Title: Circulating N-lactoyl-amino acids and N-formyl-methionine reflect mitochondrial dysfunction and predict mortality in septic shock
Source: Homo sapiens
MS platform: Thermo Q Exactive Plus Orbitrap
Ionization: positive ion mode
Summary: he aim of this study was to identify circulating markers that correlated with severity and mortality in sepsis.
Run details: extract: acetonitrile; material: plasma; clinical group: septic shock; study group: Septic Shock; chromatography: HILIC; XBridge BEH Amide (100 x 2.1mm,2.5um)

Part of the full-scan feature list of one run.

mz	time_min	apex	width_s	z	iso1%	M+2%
371.032	4.32	1.7e5	6	-	-	-
165.076	4.32	1.5e5	6	-	-	-
155.045	4.32	1.3e5	5	-	-	-
376.167	4.32	1.0e5	14	-	-	-
295.155	4.32	1.0e5	7	-	-	-
200.092	4.32	8.5e4	7	-	-	-
142.086	4.34	1.0e6	6	-	-	-
87.044	4.34	9.0e5	6	-	-	-
263.139	4.34	1.8e5	5	-	-	-
473.063	4.34	1.7e5	4	-	-	-
139.988	4.34	1.2e5	18	-	-	-
546.254	4.34	1.2e5	7	-	-	-
213.160	4.34	6.2e4	18	-	-	-
638.203	4.34	5.9e4	8	-	-	-
276.180	4.36	8.6e5	6	1	16	-
302.196	4.36	6.1e5	7	1	16	-
367.100	4.36	3.0e5	5	-	-	-
215.064	4.36	1.9e5	5	-	-	-
151.075	4.36	1.6e5	6	-	-	-
202.109	4.36	1.5e5	10	-	-	-
159.970	4.36	1.0e5	20	-	-	-
89.071	4.36	7.4e4	19	-	-	-
482.190	4.36	5.2e4	5	-	-	-
76.039	4.36	4.8e4	14	-	-	-
87.044	4.38	1.2e6	5	-	-	-
632.400	4.38	4.6e5	6	1	27	-
200.997	4.38	4.3e5	27	-	-	-
253.066	4.38	4.0e5	5	-	-	-
103.075	4.38	4.0e5	6	-	-	-
240.144	4.38	3.0e5	4	-	-	-
637.355	4.38	2.9e5	6	-	-	-
615.374	4.38	2.5e5	5	-	-	-
268.090	4.38	2.3e5	7	-	-	-
107.070	4.38	2.2e5	5	-	-	-
403.320	4.38	2.1e5	7	-	-	-
224.101	4.38	1.9e5	8	-	-	-
385.310	4.38	1.9e5	6	-	-	-
659.337	4.38	1.4e5	8	-	-	-
597.363	4.38	1.0e5	5	-	-	-
389.081	4.38	9.0e4	5	-	-	-
413.017	4.38	7.7e4	5	-	-	-
199.181	4.38	7.6e4	12	-	-	-
127.087	4.38	4.6e4	14	-	-	-
277.089	4.40	1.2e6	6	1	8	-
165.014	4.40	2.7e5	8	-	-	-
100.076	4.40	2.6e5	7	-	-	-
203.116	4.40	2.3e5	7	-	-	-
159.113	4.40	2.2e5	11	-	-	-
220.129	4.40	2.1e5	8	-	-	-
237.087	4.40	1.9e5	7	-	-	-
293.063	4.40	1.7e5	6	-	-	-
228.995	4.40	1.6e5	7	-	-	-
746.468	4.40	1.4e5	6	-	-	-
182.081	4.40	1.2e5	17	-	-	-
288.159	4.40	1.2e5	16	-	-	-
279.134	4.40	1.1e5	7	-	-	-
174.124	4.40	9.9e4	5	-	-	-
158.129	4.40	9.3e4	10	-	-	-
160.097	4.40	7.0e4	7	-	-	-
141.066	4.40	6.3e4	13	-	-	-
301.117	4.40	5.9e4	6	-	-	-
188.128	4.40	5.0e4	8	-	-	-
384.223	4.42	9.6e5	6	-	-	-
86.099	4.42	2.9e5	6	-	-	-
87.094	4.42	2.1e5	6	-	-	-
243.074	4.42	1.2e5	6	-	-	-
86.069	4.42	1.1e5	5	-	-	-
98.071	4.42	7.6e4	21	-	-	-
71.060	4.42	6.6e4	12	-	-	-
382.071	4.42	5.8e4	6	-	-	-
173.075	4.42	5.4e4	8	-	-	-
89.035	4.42	5.1e4	14	-	-	-
400.218	4.42	4.6e4	6	-	-	-
416.185	4.44	1.4e6	6	1	18	-
176.066	4.44	1.3e6	6	1	5	-
221.045	4.44	1.0e6	6	-	-	-
199.064	4.44	7.8e5	6	-	-	-
205.155	4.44	6.7e5	6	1	9	-
152.068	4.44	6.0e5	6	-	-	-
221.092	4.44	5.7e5	7	-	-	-
394.177	4.44	5.1e5	5	-	-	-
174.050	4.44	3.4e5	6	-	-	-
348.238	4.44	3.2e5	6	-	-	-
171.113	4.44	2.8e5	8	-	-	-
438.167	4.44	2.5e5	7	-	-	-
156.065	4.44	2.4e5	6	-	-	-
460.149	4.44	1.9e5	7	-	-	-
237.019	4.44	1.2e5	5	-	-	-
354.185	4.44	1.1e5	6	-	-	-
297.106	4.44	1.1e5	6	-	-	-
82.065	4.44	1.1e5	6	-	-	-
158.081	4.44	1.0e5	7	-	-	-
337.176	4.44	8.6e4	7	-	-	-
758.568	4.44	7.8e4	12	-	-	-
127.050	4.44	7.5e4	8	-	-	-
115.075	4.44	7.4e4	5	-	-	-
265.056	4.44	7.1e4	5	-	-	-
200.005	4.44	6.9e4	19	-	-	-
124.039	4.44	6.7e4	12	-	-	-
250.038	4.44	6.5e4	7	-	-	-
